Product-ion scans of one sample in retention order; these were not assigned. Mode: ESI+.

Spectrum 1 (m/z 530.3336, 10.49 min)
• 131.0363 — 817,
• 132.0114 — 475,
• 225.1160 — 681,
• 226.0816 — 999,
• 227.0884 — 434,
• 301.1497 — 211,
• 302.1512 — 588,
• 303.1439 — 389,
• 407.2097 — 119,
• 435.2668 — 202

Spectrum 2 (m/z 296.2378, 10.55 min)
• 279.2329 — 12,
• 296.2379 — 999

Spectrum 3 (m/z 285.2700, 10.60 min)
• 284.2374 — 191,
• 284.2670 — 999,
• 284.2945 — 40,
• 284.3140 — 14,
• 284.3226 — 15,
• 285.2411 — 50,
• 285.2702 — 421,
• 285.2981 — 16,
• 285.3176 — 5,
• 285.3250 — 6

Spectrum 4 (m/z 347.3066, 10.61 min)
• 111.0107 — 159,
• 285.2697 — 999,
• 309.2792 — 751

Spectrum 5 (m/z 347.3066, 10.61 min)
• 283.2514 — 167,
• 284.2659 — 215,
• 285.2654 — 999,
• 309.3322 — 21

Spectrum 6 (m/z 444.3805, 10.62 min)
• 176.9583 — 107,
• 324.2672 — 436,
• 325.4044 — 136,
• 383.1548 — 327,
• 384.2526 — 662,
• 386.3279 — 144,
• 402.2434 — 130,
• 403.1696 — 999,
• 426.3233 — 153,
• 427.2552 — 177

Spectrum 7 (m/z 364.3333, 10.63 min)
• 107.8623 — 431,
• 131.0340 — 453,
• 177.2263 — 432,
• 254.2838 — 999,
• 272.2967 — 793,
• 337.9823 — 485

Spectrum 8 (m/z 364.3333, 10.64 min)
• 248.1498 — 107,
• 253.2938 — 87,
• 254.3088 — 145,
• 271.3187 — 298,
• 272.2752 — 999,
• 273.2510 — 59,
• 289.2697 — 72,
• 345.3070 — 100,
• 346.3300 — 709,
• 347.3416 — 530

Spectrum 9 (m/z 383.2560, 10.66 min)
• 145.0424 — 465,
• 247.2716 — 330,
• 285.2284 — 197,
• 295.2459 — 520,
• 313.1661 — 352,
• 324.3013 — 177,
• 327.1409 — 345,
• 364.3500 — 642,
• 365.3273 — 999,
• 366.3075 — 170

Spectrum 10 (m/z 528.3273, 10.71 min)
• 131.0082 — 715,
• 147.0121 — 110,
• 197.0287 — 169,
• 209.0602 — 296,
• 225.0828 — 999,
• 235.0496 — 248,
• 301.1292 — 607,
• 329.1536 — 109,
• 405.1995 — 286,
• 433.3395 — 129

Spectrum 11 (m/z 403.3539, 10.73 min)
• 99.0309 — 130,
• 105.1223 — 100,
• 159.0759 — 114,
• 343.1494 — 999,
• 359.1822 — 555,
• 361.1342 — 141,
• 367.1547 — 97,
• 383.1718 — 154,
• 385.3499 — 451,
• 386.2648 — 182

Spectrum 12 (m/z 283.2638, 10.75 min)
• 283.2189 — 7,
• 283.2321 — 12,
• 283.2643 — 999,
• 283.2859 — 18,
• 283.3107 — 10,
• 283.3208 — 10

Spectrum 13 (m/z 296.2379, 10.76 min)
• 233.2272 — 5,
• 279.2339 — 11,
• 296.2383 — 999

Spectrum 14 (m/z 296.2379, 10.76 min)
• 95.1105 — 42,
• 156.1039 — 29,
• 170.1765 — 72,
• 222.0724 — 97,
• 233.2654 — 39,
• 236.1801 — 45,
• 240.2592 — 63,
• 243.2839 — 57,
• 278.2646 — 276,
• 279.2329 — 999

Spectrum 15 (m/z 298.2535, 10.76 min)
• 245.2254 — 7,
• 281.2477 — 6,
• 298.2531 — 999

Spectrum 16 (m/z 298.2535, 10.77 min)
• 151.1349 — 43,
• 157.1229 — 62,
• 165.1429 — 39,
• 238.2353 — 60,
• 239.2869 — 61,
• 245.2270 — 121,
• 253.2100 — 53,
• 263.1843 — 364,
• 280.2525 — 436,
• 281.1938 — 999

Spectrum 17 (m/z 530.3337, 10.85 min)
• 130.9968 — 999,
• 132.0022 — 659,
• 197.0328 — 336,
• 198.0520 — 350,
• 225.0647 — 310,
• 226.0570 — 457,
• 302.1059 — 570,
• 303.1151 — 338,
• 406.1717 — 239,
• 407.2148 — 410

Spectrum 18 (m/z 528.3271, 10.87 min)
• 121.0227 — 90,
• 131.0566 — 999,
• 197.0716 — 500,
• 207.1308 — 108,
• 209.0921 — 97,
• 225.1134 — 574,
• 251.1391 — 163,
• 301.1722 — 748,
• 303.1206 — 103,
• 405.2391 — 466

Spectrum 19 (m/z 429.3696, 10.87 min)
• 131.0356 — 189,
• 309.2631 — 336,
• 369.2564 — 187,
• 388.3376 — 188,
• 393.2522 — 999,
• 394.1455 — 310,
• 397.4224 — 246,
• 409.2966 — 745,
• 411.2068 — 379,
• 412.0011 — 196

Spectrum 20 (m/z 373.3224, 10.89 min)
• 249.1919 — 67,
• 265.1652 — 161,
• 266.2008 — 199,
• 267.1927 — 452,
• 283.2513 — 123,
• 284.2417 — 177,
• 285.1914 — 423,
• 309.2159 — 160,
• 310.2928 — 209,
• 311.2262 — 999

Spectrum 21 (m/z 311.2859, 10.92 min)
• 95.0862 — 5,
• 97.1018 — 5,
• 311.2865 — 999

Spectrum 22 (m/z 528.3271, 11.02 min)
• 130.9845 — 279,
• 197.0383 — 139,
• 207.0686 — 35,
• 209.0741 — 999,
• 225.0685 — 334,
• 251.0618 — 116,
• 301.1107 — 253,
• 329.1763 — 180,
• 405.2091 — 551,
• 433.2299 — 55

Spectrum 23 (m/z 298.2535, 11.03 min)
• 297.1525 — 6,
• 297.2419 — 138,
• 297.2800 — 18,
• 298.0814 — 14,
• 298.1603 — 55,
• 298.1908 — 5,
• 298.2047 — 6,
• 298.2541 — 999,
• 298.3141 — 26

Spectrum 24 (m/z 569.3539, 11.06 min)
• 245.0716 — 97,
• 279.2264 — 99,
• 406.1079 — 104,
• 446.4018 — 151,
• 510.3600 — 173,
• 511.3813 — 273,
• 513.3950 — 164,
• 551.4415 — 463,
• 552.4941 — 999,
• 560.5117 — 142

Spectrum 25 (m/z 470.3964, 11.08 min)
• 155.1184 — 422,
• 167.9946 — 999,
• 187.8624 — 340,
• 223.0754 — 332,
• 223.1810 — 308,
• 269.0259 — 323,
• 280.8612 — 287,
• 340.1506 — 293,
• 354.4118 — 299,
• 438.4063 — 752

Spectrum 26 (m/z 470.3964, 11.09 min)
• 168.0028 — 499,
• 214.0001 — 506,
• 257.2153 — 380,
• 303.1982 — 500,
• 400.2868 — 292,
• 410.3082 — 695,
• 412.7179 — 349,
• 438.4590 — 999,
• 452.4124 — 708,
• 453.3506 — 657

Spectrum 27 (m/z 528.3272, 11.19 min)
• 130.9920 — 999,
• 197.0103 — 406,
• 207.0473 — 136,
• 209.0214 — 300,
• 225.0390 — 596,
• 251.0537 — 572,
• 301.1109 — 726,
• 329.1370 — 178,
• 355.2067 — 124,
• 405.1581 — 709

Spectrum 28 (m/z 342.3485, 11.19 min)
• 133.0346 — 907,
• 139.9956 — 861,
• 149.1070 — 987,
• 151.0245 — 999,
• 189.0071 — 920,
• 282.1859 — 918,
• 301.8760 — 882,
• 315.1231 — 895

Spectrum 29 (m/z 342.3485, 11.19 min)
• 97.1317 — 359,
• 104.0332 — 355,
• 185.8795 — 261,
• 190.1714 — 268,
• 282.0649 — 300,
• 285.0732 — 320,
• 286.2099 — 598,
• 300.3243 — 496,
• 310.2368 — 686,
• 324.3161 — 999

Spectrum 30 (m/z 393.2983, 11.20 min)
• 259.2103 — 244,
• 263.2368 — 197,
• 287.2277 — 159,
• 293.1424 — 162,
• 311.2888 — 151,
• 331.1944 — 146,
• 333.1964 — 320,
• 335.3510 — 199,
• 375.3606 — 999,
• 384.2822 — 213

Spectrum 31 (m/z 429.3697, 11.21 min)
• 263.1872 — 250,
• 309.2933 — 75,
• 311.2744 — 999,
• 369.2844 — 287,
• 371.0354 — 88,
• 387.1574 — 87,
• 393.3122 — 235,
• 394.3208 — 72,
• 411.2413 — 232,
• 412.3308 — 87

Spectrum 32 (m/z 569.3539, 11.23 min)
• 399.2726 — 250,
• 401.4677 — 536,
• 402.2413 — 800,
• 434.1606 — 163,
• 455.3987 — 999,
• 481.7100 — 192,
• 511.2124 — 405,
• 533.3527 — 392,
• 551.6502 — 548,
• 552.4633 — 992

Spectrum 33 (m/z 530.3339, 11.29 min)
• 130.9950 — 999,
• 132.0032 — 650,
• 197.0381 — 292,
• 198.0210 — 337,
• 226.1036 — 450,
• 252.1341 — 406,
• 302.1234 — 443,
• 303.1273 — 344,
• 406.2658 — 353,
• 407.2358 — 559

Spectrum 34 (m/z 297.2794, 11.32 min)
• 296.1450 — 12,
• 296.2383 — 327,
• 296.2988 — 6,
• 297.1468 — 7,
• 297.2158 — 9,
• 297.2448 — 74,
• 297.2797 — 999,
• 297.3427 — 6

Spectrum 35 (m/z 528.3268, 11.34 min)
• 121.0299 — 109,
• 130.9883 — 999,
• 197.0695 — 480,
• 207.0897 — 161,
• 223.1548 — 118,
• 225.0888 — 596,
• 251.1202 — 598,
• 301.1490 — 787,
• 329.2058 — 133,
• 405.2159 — 620

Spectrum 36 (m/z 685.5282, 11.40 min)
• 227.2531 — 724,
• 255.1328 — 326,
• 429.1513 — 390,
• 570.5249 — 514,
• 571.3378 — 483,
• 576.7929 — 294,
• 625.7465 — 345,
• 627.5873 — 329,
• 668.2078 — 999,
• 673.5345 — 484

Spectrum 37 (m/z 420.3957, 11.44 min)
• 131.0137 — 518,
• 253.1580 — 120,
• 272.2701 — 133,
• 283.2525 — 255,
• 346.2483 — 325,
• 378.2018 — 125,
• 384.2428 — 126,
• 385.3080 — 109,
• 402.2155 — 414,
• 403.3143 — 999

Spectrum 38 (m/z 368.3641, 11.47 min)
• 158.0974 — 73,
• 174.1387 — 57,
• 239.1926 — 104,
• 251.1344 — 74,
• 269.2783 — 220,
• 324.2927 — 127,
• 326.2321 — 59,
• 340.4070 — 101,
• 350.3281 — 999,
• 351.2957 — 250

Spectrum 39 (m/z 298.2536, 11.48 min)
• 297.2463 — 67,
• 297.2770 — 103,
• 298.0818 — 9,
• 298.1253 — 7,
• 298.1595 — 37,
• 298.2539 — 999,
• 298.2812 — 44,
• 298.3068 — 30

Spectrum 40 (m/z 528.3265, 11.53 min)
• 130.9725 — 999,
• 197.0049 — 472,
• 207.1230 — 148,
• 224.9971 — 601,
• 235.0120 — 125,
• 251.0516 — 500,
• 301.0780 — 746,
• 329.1503 — 147,
• 405.2343 — 642,
• 511.3600 — 139

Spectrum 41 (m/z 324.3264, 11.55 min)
• 242.2486 — 104,
• 324.3269 — 999

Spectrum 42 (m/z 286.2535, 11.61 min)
• 285.2414 — 47,
• 285.2991 — 129,
• 286.0667 — 16,
• 286.1270 — 17,
• 286.1583 — 71,
• 286.2538 — 999,
• 286.2797 — 13,
• 286.2944 — 47

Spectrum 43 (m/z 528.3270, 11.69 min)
• 117.0300 — 125,
• 129.0279 — 36,
• 131.0208 — 246,
• 197.0720 — 20,
• 235.0887 — 999,
• 251.0671 — 22,
• 311.1628 — 43,
• 511.4404 — 32

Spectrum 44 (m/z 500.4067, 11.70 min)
• 315.2881 — 113,
• 333.2483 — 170,
• 334.3449 — 162,
• 407.3217 — 222,
• 423.2929 — 108,
• 464.4086 — 121,
• 466.2008 — 126,
• 482.3358 — 697,
• 483.5173 — 265,
• 500.4062 — 999

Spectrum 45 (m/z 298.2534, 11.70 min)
• 297.1541 — 7,
• 297.2165 — 8,
• 297.2446 — 53,
• 297.2797 — 999,
• 297.3297 — 9,
• 298.1605 — 33,
• 298.1943 — 7,
• 298.2537 — 898,
• 298.2834 — 308,
• 298.3055 — 12

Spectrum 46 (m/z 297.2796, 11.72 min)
• 296.1451 — 8,
• 296.2382 — 105,
• 297.2166 — 5,
• 297.2376 — 13,
• 297.2478 — 29,
• 297.2796 — 999,
• 297.3392 — 8

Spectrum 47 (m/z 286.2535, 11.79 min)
• 285.2422 — 41,
• 285.2992 — 210,
• 286.0669 — 23,
• 286.1292 — 14,
• 286.1597 — 85,
• 286.2540 — 999,
• 286.3025 — 73

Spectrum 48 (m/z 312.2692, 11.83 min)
• 310.3024 — 5,
• 312.2696 — 999

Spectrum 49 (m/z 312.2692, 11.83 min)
• 114.1171 — 59,
• 157.1860 — 61,
• 200.1999 — 52,
• 213.1494 — 92,
• 266.1010 — 75,
• 276.1974 — 53,
• 277.2381 — 278,
• 294.2737 — 392,
• 295.2458 — 999,
• 296.1762 — 74

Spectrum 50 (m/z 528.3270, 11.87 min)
• 117.0003 — 148,
• 129.0367 — 45,
• 131.0151 — 268,
• 199.1403 — 39,
• 225.1571 — 58,
• 235.1007 — 999,
• 301.2225 — 42,
• 311.2238 — 46,
• 313.1890 — 218,
• 510.3145 — 60

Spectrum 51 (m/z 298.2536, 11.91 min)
• 297.1497 — 8,
• 297.2431 — 53,
• 297.2793 — 67,
• 298.0827 — 9,
• 298.1621 — 32,
• 298.1952 — 7,
• 298.2539 — 999,
• 298.2899 — 27,
• 298.3110 — 624,
• 298.3350 — 15

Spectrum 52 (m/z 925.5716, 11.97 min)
• 227.1299 — 335,
• 255.1675 — 470,
• 256.2242 — 100,
• 385.3914 — 187,
• 386.3476 — 114,
• 523.0204 — 155,
• 541.2551 — 999,
• 906.4121 — 98,
• 907.5298 — 422,
• 908.7444 — 77

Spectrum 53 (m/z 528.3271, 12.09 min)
• 117.0021 — 130,
• 128.9595 — 40,
• 130.9664 — 389,
• 207.0543 — 63,
• 209.0338 — 42,
• 225.1298 — 40,
• 235.0357 — 999,
• 301.0984 — 26,
• 311.1926 — 62,
• 313.0850 — 35

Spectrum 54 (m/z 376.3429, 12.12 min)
• 104.0426 — 846,
• 273.7502 — 967,
• 288.6906 — 999

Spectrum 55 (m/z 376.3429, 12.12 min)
• 89.0507 — 180,
• 151.0612 — 236,
• 152.1720 — 309,
• 235.1527 — 183,
• 292.3218 — 158,
• 314.3479 — 161,
• 327.3248 — 303,
• 343.7197 — 89,
• 358.2737 — 318,
• 359.3736 — 999

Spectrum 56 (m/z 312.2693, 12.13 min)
• 128.9676 — 193,
• 185.2268 — 297,
• 193.2068 — 196,
• 238.1827 — 384,
• 267.2539 — 470,
• 275.9370 — 390,
• 284.2611 — 451,
• 293.3616 — 156,
• 294.1753 — 999,
• 295.3016 — 707

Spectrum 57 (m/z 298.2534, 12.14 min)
• 297.1519 — 9,
• 297.2423 — 59,
• 297.2802 — 11,
• 298.0810 — 15,
• 298.1604 — 42,
• 298.1954 — 10,
• 298.2253 — 25,
• 298.2534 — 999,
• 298.3105 — 505

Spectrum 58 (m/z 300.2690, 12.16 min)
• 299.1639 — 8,
• 299.2574 — 206,
• 299.3140 — 64,
• 300.0926 — 8,
• 300.1461 — 450,
• 300.1747 — 95,
• 300.2693 — 999,
• 300.3203 — 27

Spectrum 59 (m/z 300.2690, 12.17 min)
• 182.0903 — 181,
• 228.1745 — 114,
• 239.1252 — 133,
• 242.0555 — 195,
• 254.1911 — 204,
• 265.2057 — 146,
• 268.2583 — 91,
• 282.2216 — 999,
• 283.1640 — 416,
• 289.8797 — 169

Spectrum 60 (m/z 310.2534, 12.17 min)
• 293.2856 — 6,
• 310.2541 — 999

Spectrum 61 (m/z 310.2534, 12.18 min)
• 163.1558 — 86,
• 184.1923 — 151,
• 198.2184 — 84,
• 220.1599 — 77,
• 226.2122 — 146,
• 240.2079 — 131,
• 265.2746 — 83,
• 275.2838 — 640,
• 292.2029 — 373,
• 293.2902 — 999

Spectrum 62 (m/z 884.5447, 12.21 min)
• 199.1699 — 156,
• 227.2013 — 999,
• 255.2318 — 205,
• 340.8994 — 41,
• 362.7618 — 41,
• 403.7941 — 36,
• 423.8242 — 38,
• 563.6396 — 42,
• 713.3662 — 39,
• 858.2673 — 40

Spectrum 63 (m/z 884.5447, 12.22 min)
• 199.1196 — 108,
• 227.1068 — 999,
• 255.1541 — 471,
• 287.0060 — 124,
• 359.3540 — 59,
• 621.5200 — 160,
• 624.4282 — 91,
• 641.8084 — 81,
• 748.4751 — 103,
• 848.1611 — 71

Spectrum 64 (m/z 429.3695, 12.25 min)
• 262.3145 — 153,
• 271.1106 — 190,
• 297.1568 — 125,
• 341.0756 — 250,
• 369.2540 — 229,
• 371.0724 — 117,
• 387.2439 — 128,
• 393.2820 — 999,
• 411.3229 — 669,
• 412.3851 — 138

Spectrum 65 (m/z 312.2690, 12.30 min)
• 188.1328 — 211,
• 220.2549 — 130,
• 249.0236 — 82,
• 253.2275 — 96,
• 256.1085 — 135,
• 276.1195 — 126,
• 277.3017 — 70,
• 284.2127 — 176,
• 294.2527 — 999,
• 295.2502 — 352

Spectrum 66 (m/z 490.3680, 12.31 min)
• 322.2122 — 352,
• 323.2654 — 999,
• 391.2027 — 278,
• 394.4013 — 518,
• 430.2290 — 285,
• 431.2971 — 455,
• 432.2839 — 376,
• 455.2493 — 565,
• 472.4543 — 690,
• 473.1166 — 541

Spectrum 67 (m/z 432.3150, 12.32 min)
• 132.0309 — 691,
• 158.1425 — 419,
• 265.1694 — 111,
• 266.2004 — 90,
• 283.3109 — 240,
• 313.3749 — 137,
• 372.1971 — 96,
• 397.4136 — 154,
• 400.3076 — 112,
• 415.3234 — 999

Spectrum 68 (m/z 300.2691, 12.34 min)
• 299.1666 — 7,
• 299.2574 — 154,
• 299.3127 — 18,
• 300.0768 — 12,
• 300.0931 — 12,
• 300.1463 — 408,
• 300.1757 — 83,
• 300.2696 — 999,
• 300.3218 — 6,
• 300.3334 — 8

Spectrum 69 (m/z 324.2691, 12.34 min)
• 323.2296 — 7,
• 323.2570 — 140,
• 324.0988 — 15,
• 324.1779 — 45,
• 324.2692 — 999,
• 324.3191 — 75

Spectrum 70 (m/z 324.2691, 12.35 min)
• 127.0743 — 129,
• 202.2057 — 134,
• 247.8414 — 168,
• 265.3016 — 102,
• 266.2032 — 144,
• 267.2722 — 151,
• 292.3386 — 144,
• 296.2447 — 186,
• 306.3181 — 999,
• 307.2895 — 737

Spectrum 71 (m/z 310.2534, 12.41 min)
• 293.2837 — 6,
• 310.2539 — 999

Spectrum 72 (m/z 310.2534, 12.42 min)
• 125.0960 — 101,
• 149.1360 — 119,
• 156.1990 — 95,
• 198.1579 — 120,
• 212.1679 — 205,
• 218.1679 — 59,
• 221.2182 — 85,
• 275.3371 — 475,
• 292.1050 — 226,
• 293.3184 — 999

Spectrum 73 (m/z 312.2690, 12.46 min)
• 97.0226 — 168,
• 158.1372 — 115,
• 253.2374 — 158,
• 256.2930 — 231,
• 259.1408 — 105,
• 270.1987 — 112,
• 276.1721 — 129,
• 284.1596 — 161,
• 294.3091 — 999,
• 295.2527 — 464

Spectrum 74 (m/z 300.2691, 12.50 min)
• 299.1661 — 8,
• 299.2573 — 148,
• 299.3145 — 200,
• 300.0947 — 15,
• 300.1459 — 412,
• 300.1759 — 78,
• 300.2092 — 6,
• 300.2396 — 17,
• 300.2692 — 999,
• 300.3202 — 24

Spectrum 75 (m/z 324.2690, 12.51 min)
• 323.2570 — 123,
• 324.0924 — 8,
• 324.1783 — 44,
• 324.2402 — 19,
• 324.2692 — 999,
• 324.3276 — 26

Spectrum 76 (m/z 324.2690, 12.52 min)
• 197.0372 — 138,
• 198.1704 — 145,
• 200.0428 — 120,
• 211.9758 — 219,
• 228.1777 — 164,
• 279.2410 — 168,
• 282.3043 — 193,
• 306.2303 — 851,
• 307.1786 — 999,
• 315.7844 — 242

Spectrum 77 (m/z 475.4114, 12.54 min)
• 306.2845 — 65,
• 308.3110 — 343,
• 309.3578 — 74,
• 354.3756 — 39,
• 355.3025 — 40,
• 371.3809 — 49,
• 417.4047 — 113,
• 457.3193 — 320,
• 458.2787 — 999,
• 466.3770 — 43

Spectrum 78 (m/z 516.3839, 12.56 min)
• 271.3106 — 312,
• 349.2893 — 999,
• 350.2630 — 362,
• 373.9100 — 271,
• 386.3447 — 339,
• 429.3350 — 320,
• 473.3593 — 952,
• 497.6894 — 813,
• 498.5391 — 519,
• 499.4414 — 944

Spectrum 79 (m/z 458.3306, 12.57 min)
• 131.9381 — 999,
• 158.1102 — 161,
• 291.1822 — 68,
• 292.2613 — 121,
• 360.3414 — 63,
• 362.3011 — 90,
• 414.3305 — 202,
• 422.3627 — 80,
• 440.1509 — 127,
• 441.2992 — 269

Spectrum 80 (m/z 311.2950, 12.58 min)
• 310.2542 — 160,
• 310.3071 — 29,
• 311.1699 — 6,
• 311.2593 — 58,
• 311.2952 — 999,
• 311.3201 — 14,
• 311.3481 — 13,
• 311.3606 — 11

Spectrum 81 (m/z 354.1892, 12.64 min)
• 88.0672 — 999,
• 97.0816 — 40,
• 103.1305 — 82,
• 228.0990 — 181,
• 268.3192 — 27,
• 294.1075 — 45,
• 312.3428 — 36,
• 318.0739 — 31,
• 336.2266 — 224,
• 337.1723 — 116

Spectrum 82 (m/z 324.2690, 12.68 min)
• 323.2573 — 110,
• 323.3512 — 39,
• 324.0943 — 8,
• 324.1773 — 44,
• 324.2698 — 999,
• 324.3227 — 164,
• 324.3572 — 6

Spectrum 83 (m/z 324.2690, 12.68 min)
• 71.0546 — 253,
• 111.0438 — 204,
• 114.0189 — 138,
• 205.2154 — 94,
• 239.1107 — 100,
• 242.2780 — 153,
• 295.7605 — 182,
• 306.2677 — 731,
• 307.2788 — 999,
• 308.2014 — 287

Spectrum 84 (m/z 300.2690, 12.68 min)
• 299.1656 — 6,
• 299.2572 — 111,
• 299.3149 — 7,
• 300.0927 — 18,
• 300.1459 — 428,
• 300.1757 — 78,
• 300.2406 — 21,
• 300.2692 — 999

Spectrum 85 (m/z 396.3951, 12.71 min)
• 150.8145 — 603,
• 156.1366 — 637,
• 173.0615 — 552,
• 204.1590 — 631,
• 216.8776 — 719,
• 281.1336 — 575,
• 314.9664 — 557,
• 338.3509 — 999

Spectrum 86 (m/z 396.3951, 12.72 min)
• 215.1158 — 202,
• 272.3002 — 231,
• 285.1017 — 195,
• 299.2271 — 373,
• 322.2359 — 211,
• 337.7244 — 191,
• 340.3965 — 399,
• 355.0306 — 220,
• 378.4041 — 999,
• 379.2647 — 967

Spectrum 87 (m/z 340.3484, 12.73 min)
• 238.2005 — 91,
• 258.2840 — 999

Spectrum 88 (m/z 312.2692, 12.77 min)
• 311.2563 — 48,
• 311.2945 — 16,
• 312.0891 — 9,
• 312.1797 — 31,
• 312.2697 — 999,
• 312.2945 — 18,
• 312.3258 — 233,
• 312.3621 — 75

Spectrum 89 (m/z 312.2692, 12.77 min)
• 149.1525 — 339,
• 183.1282 — 286,
• 220.1361 — 268,
• 239.2292 — 202,
• 253.2513 — 218,
• 266.3128 — 321,
• 270.3104 — 344,
• 277.2925 — 770,
• 294.3476 — 999,
• 295.2369 — 974

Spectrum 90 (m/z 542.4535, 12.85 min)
• 375.1287 — 32,
• 388.3901 — 34,
• 431.2241 — 50,
• 481.4884 — 48,
• 484.2943 — 999,
• 484.9546 — 55,
• 499.2924 — 304,
• 507.3964 — 26,
• 524.3811 — 104,
• 525.2730 — 119

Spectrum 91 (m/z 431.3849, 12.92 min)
• 159.0082 — 248,
• 164.9066 — 270,
• 230.9165 — 117,
• 263.9869 — 420,
• 265.2464 — 126,
• 297.0128 — 115,
• 395.2397 — 205,
• 411.2134 — 999,
• 413.1752 — 434,
• 414.2435 — 145

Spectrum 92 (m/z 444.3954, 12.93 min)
• 278.1921 — 999,
• 298.2700 — 352,
• 314.3118 — 419,
• 324.3295 — 661,
• 342.3702 — 398,
• 384.3659 — 610,
• 386.3642 — 975,
• 412.2845 — 509,
• 426.4199 — 732,
• 427.3088 — 874

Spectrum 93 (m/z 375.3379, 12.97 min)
• 92.0180 — 77,
• 95.0863 — 95,
• 122.9275 — 90,
• 191.8919 — 83,
• 247.2010 — 102,
• 262.2123 — 106,
• 311.2934 — 228,
• 312.3007 — 264,
• 313.3011 — 999

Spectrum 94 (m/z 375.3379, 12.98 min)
• 311.3353 — 160,
• 312.3221 — 205,
• 313.3289 — 999,
• 313.9523 — 27

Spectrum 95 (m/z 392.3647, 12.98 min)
• 99.9386 — 384,
• 147.8628 — 462,
• 149.0238 — 999,
• 188.7743 — 422,
• 259.2025 — 456,
• 260.0348 — 431,
• 273.9567 — 431,
• 279.8827 — 437,
• 296.8358 — 475,
• 324.7798 — 537

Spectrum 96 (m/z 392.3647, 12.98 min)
• 148.9392 — 531,
• 149.9603 — 204,
• 167.0525 — 205,
• 263.2237 — 361,
• 279.2907 — 244,
• 280.1925 — 210,
• 333.1771 — 108,
• 342.3473 — 107,
• 374.3330 — 424,
• 375.2816 — 999

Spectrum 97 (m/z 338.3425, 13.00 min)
• 256.2642 — 108,
• 338.3423 — 999

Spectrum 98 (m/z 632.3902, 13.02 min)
• 130.9875 — 999,
• 197.0702 — 157,
• 209.0922 — 114,
• 225.0748 — 497,
• 235.0737 — 922,
• 251.1006 — 200,
• 301.0855 — 248,
• 329.1752 — 327,
• 405.1571 — 343,
• 537.2417 — 126

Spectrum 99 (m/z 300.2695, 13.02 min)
• 299.2576 — 99,
• 299.3164 — 5,
• 300.0956 — 16,
• 300.1208 — 6,
• 300.1462 — 521,
• 300.1760 — 91,
• 300.2391 — 24,
• 300.2695 — 999

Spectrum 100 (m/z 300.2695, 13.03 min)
• 94.9807 — 134,
• 169.1883 — 123,
• 200.0890 — 110,
• 218.0294 — 119,
• 241.0827 — 99,
• 244.0265 — 83,
• 254.3175 — 298,
• 265.3017 — 180,
• 282.1361 — 420,
• 283.2231 — 999

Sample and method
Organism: Homo sapiens
Instrument: LTQ Orbitrap Velos
Sample: material: cells; strain: HEK293T-ACE2; treatment: mock infection
Title: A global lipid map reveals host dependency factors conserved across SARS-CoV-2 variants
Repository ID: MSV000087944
